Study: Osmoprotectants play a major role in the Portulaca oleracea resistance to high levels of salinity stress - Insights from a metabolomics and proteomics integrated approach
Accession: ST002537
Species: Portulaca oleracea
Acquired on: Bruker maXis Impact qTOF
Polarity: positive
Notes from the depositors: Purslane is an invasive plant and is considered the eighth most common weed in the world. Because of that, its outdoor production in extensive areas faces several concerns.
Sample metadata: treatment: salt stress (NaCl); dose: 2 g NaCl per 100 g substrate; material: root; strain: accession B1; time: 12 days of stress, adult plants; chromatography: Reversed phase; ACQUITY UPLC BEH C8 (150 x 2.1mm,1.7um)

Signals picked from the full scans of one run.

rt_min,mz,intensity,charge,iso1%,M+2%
13.49,781.1,8.2e2,-,-,-
13.50,294.9,2.5e3,-,-,-
13.50,293.2,1.4e3,-,-,-
13.50,680.6,1.2e3,-,-,-
13.50,838.6,9.1e2,-,-,-
13.51,701.6,1.6e3,1,72,-
13.51,362.9,1.2e3,-,-,-
13.51,797.9,8.9e2,-,-,-
13.51,507.5,8.4e2,-,-,-
13.52,720.2,1.1e3,-,-,-
13.53,301.1,1.2e3,-,-,-
13.53,983.7,1.1e3,-,-,-
13.54,719.9,9.9e2,-,-,-
13.54,954.7,8.6e2,-,-,-
13.54,301.1,1.3e3,-,-,-
13.55,894.7,8.1e2,-,-,-
13.58,307.2,2.4e3,-,-,-
13.58,868.1,8.8e2,-,-,-
13.59,897.7,1.5e3,-,-,-
13.59,654.6,8.8e2,-,-,-
13.59,701.6,1.7e3,-,-,-
13.59,327.2,1.2e3,-,-,-
13.59,758.5,9.2e2,-,-,-
13.59,855.6,9.0e2,-,-,-
13.60,894.7,9.7e2,-,-,-
13.61,897.1,1.0e3,-,-,-
13.61,344.2,9.2e2,-,-,-
13.62,409.4,2.1e3,-,-,-
13.62,362.9,9.0e2,-,-,-
13.62,680.6,8.4e2,-,-,-
13.64,438.4,8.8e2,-,-,-
13.64,294.9,2.4e3,-,-,-
13.64,984.2,9.5e2,-,-,-
13.64,874.9,9.2e2,-,-,-
13.64,778.6,8.8e2,-,-,-
13.64,431.2,8.5e2,-,-,-
13.65,301.1,1.2e3,-,-,-
13.67,362.9,1.8e3,-,-,-
13.67,898.7,1.2e3,-,-,-
13.69,660.6,1.2e3,-,-,-
13.69,836.3,1.1e3,-,-,-
13.69,388.2,9.3e2,-,-,-
13.69,677.5,1.1e3,-,-,-
13.69,856.0,9.1e2,-,-,-
13.70,780.6,9.5e2,-,-,-
13.70,549.4,8.9e2,-,-,-
13.71,410.4,1.4e3,-,-,-
13.71,838.6,1.4e3,-,-,-
13.71,362.9,1.3e3,-,-,-
13.71,301.0,1.2e3,-,-,-
13.73,344.2,8.3e2,-,-,-
13.74,307.2,2.3e3,1,30,-
13.74,867.6,1.0e3,-,-,-
13.74,816.9,9.7e2,-,-,-
13.74,758.9,9.1e2,-,-,-
13.74,507.5,8.5e2,-,-,-
13.74,896.6,1.3e3,-,-,-
13.75,875.0,8.1e2,-,-,-
13.76,324.2,1.1e3,-,-,-
13.76,751.5,9.3e2,-,-,-
13.77,307.2,2.3e3,-,-,-
13.81,301.1,1.2e3,-,-,-
13.81,362.9,1.1e3,-,-,-
13.81,491.8,9.8e2,-,-,-
13.82,293.2,1.5e3,-,-,-
13.83,983.7,9.7e2,-,-,-
13.84,378.9,1.2e3,-,-,-
13.84,368.4,8.2e2,-,-,-
13.85,797.6,8.3e2,-,-,-
13.86,329.2,1.7e3,-,-,-
13.86,285.0,1.7e3,-,-,-
13.86,473.8,1.0e3,-,-,-
13.86,388.2,8.7e2,-,-,-
13.87,372.3,1.3e3,-,-,-
13.87,700.8,9.7e2,-,-,-
13.88,868.1,9.8e2,-,-,-
13.88,923.0,9.5e2,-,-,-
13.88,369.4,9.2e2,-,-,-
13.89,654.6,1.9e3,1,58,-
13.89,327.2,1.6e3,-,-,-
13.89,430.9,1.2e3,-,-,-
13.89,720.2,8.2e2,-,-,-
13.90,438.4,8.6e2,-,-,-
13.90,297.2,8.0e2,-,-,-
13.91,549.4,1.0e3,-,-,-
13.92,289.2,2.5e3,-,-,-
13.92,833.6,1.1e3,-,-,-
13.92,809.6,8.7e2,-,-,-
13.92,926.2,8.6e2,-,-,-
13.92,461.4,8.2e2,-,-,-
13.92,816.9,8.0e2,-,-,-
13.93,327.2,1.5e3,-,-,-
13.93,499.5,1.0e3,-,-,-
13.94,362.9,1.1e3,-,-,-
13.94,681.5,1.0e3,-,-,-
13.94,660.6,9.6e2,-,-,-
13.95,654.6,2.0e3,-,-,-
13.95,701.6,9.6e2,-,-,-
13.96,362.9,1.2e3,-,-,-
13.97,777.9,1.0e3,-,-,-
13.97,468.4,9.8e2,-,-,-
13.97,868.1,8.4e2,-,-,-
13.98,301.0,1.1e3,-,-,-
13.98,780.6,9.1e2,-,-,-
13.99,482.4,9.7e2,-,-,-
13.99,817.6,8.8e2,-,-,-
13.99,675.5,2.3e3,-,-,-
13.99,855.6,8.8e2,-,-,-
14.00,654.6,1.9e3,-,-,-
14.00,834.6,1.1e3,-,-,-
14.01,797.9,8.4e2,-,-,-
14.02,307.2,2.6e3,-,-,-
14.02,720.2,1.0e3,-,-,-
14.02,722.5,8.4e2,-,-,-
14.03,301.1,1.2e3,-,-,-
14.03,778.2,1.0e3,-,-,-
14.03,739.2,9.2e2,-,-,-
14.03,623.0,9.0e2,-,-,-
14.03,842.7,8.2e2,-,-,-
14.04,835.9,9.1e2,-,-,-
14.04,409.4,9.0e2,-,-,-
14.04,503.5,8.7e2,-,-,-
14.04,875.0,8.7e2,-,-,-
14.04,424.9,9.4e2,-,-,-
14.04,481.5,8.6e2,-,-,-
14.06,486.3,1.0e3,-,-,-
14.06,810.1,9.3e2,-,-,-
14.06,1042.2,8.1e2,-,-,-
14.07,498.5,1.3e3,-,-,-
14.07,816.6,8.8e2,-,-,-
14.08,758.9,1.3e3,-,-,-
14.08,897.1,8.8e2,-,-,-
14.08,797.2,8.2e2,-,-,-
14.08,814.7,8.0e2,-,-,-
14.09,294.9,2.6e3,-,-,-
14.09,362.9,1.3e3,-,-,-
14.10,523.8,8.1e2,-,-,-
14.12,842.7,8.7e2,-,-,-
14.13,361.0,1.0e3,-,-,-
14.13,867.6,9.0e2,-,-,-
14.13,1012.7,8.4e2,-,-,-
14.14,285.0,1.7e3,-,-,-
14.14,780.6,9.5e2,-,-,-
14.14,430.9,8.8e2,-,-,-
14.15,310.9,1.9e3,-,-,-
14.15,923.0,8.5e2,-,-,-
14.16,438.4,9.6e2,-,-,-
14.18,868.1,8.2e2,-,-,-
14.19,294.9,2.3e3,-,-,-
14.19,327.2,1.7e3,-,-,-
14.19,388.2,8.0e2,-,-,-
14.21,461.4,1.2e3,-,-,-
14.21,362.9,1.2e3,-,-,-
14.21,955.2,1.0e3,-,-,-
14.21,954.7,8.1e2,-,-,-
14.23,664.5,8.9e2,-,-,-
14.24,397.3,9.6e2,-,-,-
14.24,739.2,8.3e2,-,-,-
14.24,308.2,8.2e2,-,-,-
14.25,307.2,2.1e3,-,-,-
14.28,706.6,8.0e2,-,-,-
14.29,926.2,9.7e2,-,-,-
14.29,681.5,8.3e2,-,-,-
14.29,747.6,2.3e3,-,-,-
14.29,751.5,1.0e3,-,-,-
14.29,473.8,9.0e2,-,-,-
14.29,409.4,8.7e2,-,-,-
14.29,397.3,8.6e2,-,-,-
14.30,868.7,1.3e3,-,-,-
14.30,839.1,9.8e2,-,-,-
14.31,362.9,1.2e3,-,-,-
14.32,731.7,2.1e3,-,-,-
14.32,748.6,1.6e3,-,-,-
14.33,719.9,9.3e2,-,-,-
14.33,297.2,8.8e2,-,-,-
14.34,727.7,1.5e3,-,-,-
14.34,522.6,9.6e2,-,-,-
14.34,368.4,9.0e2,-,-,-
14.34,307.2,1.9e3,-,-,-
14.34,732.7,1.1e3,-,-,-
14.34,369.3,1.1e3,-,-,-
14.35,521.6,8.0e2,-,-,-
14.36,571.4,8.0e2,-,-,-
14.37,339.3,1.0e3,-,-,-
14.37,838.6,1.0e3,-,-,-
14.37,797.6,9.8e2,-,-,-
14.38,362.9,9.9e2,-,-,-
14.39,926.2,9.7e2,-,-,-
14.39,505.9,1.2e3,-,-,-
14.39,453.8,1.1e3,-,-,-
14.39,489.8,1.1e3,-,-,-
14.39,923.0,8.8e2,-,-,-
14.39,430.9,8.4e2,-,-,-
14.40,471.8,1.5e3,-,-,-
14.40,531.9,1.1e3,-,-,-
14.40,433.3,9.3e2,-,-,-
14.40,513.8,8.2e2,-,-,-
14.41,759.2,1.2e3,-,-,-
14.42,327.2,1.3e3,-,-,-
14.43,367.1,1.2e3,-,-,-
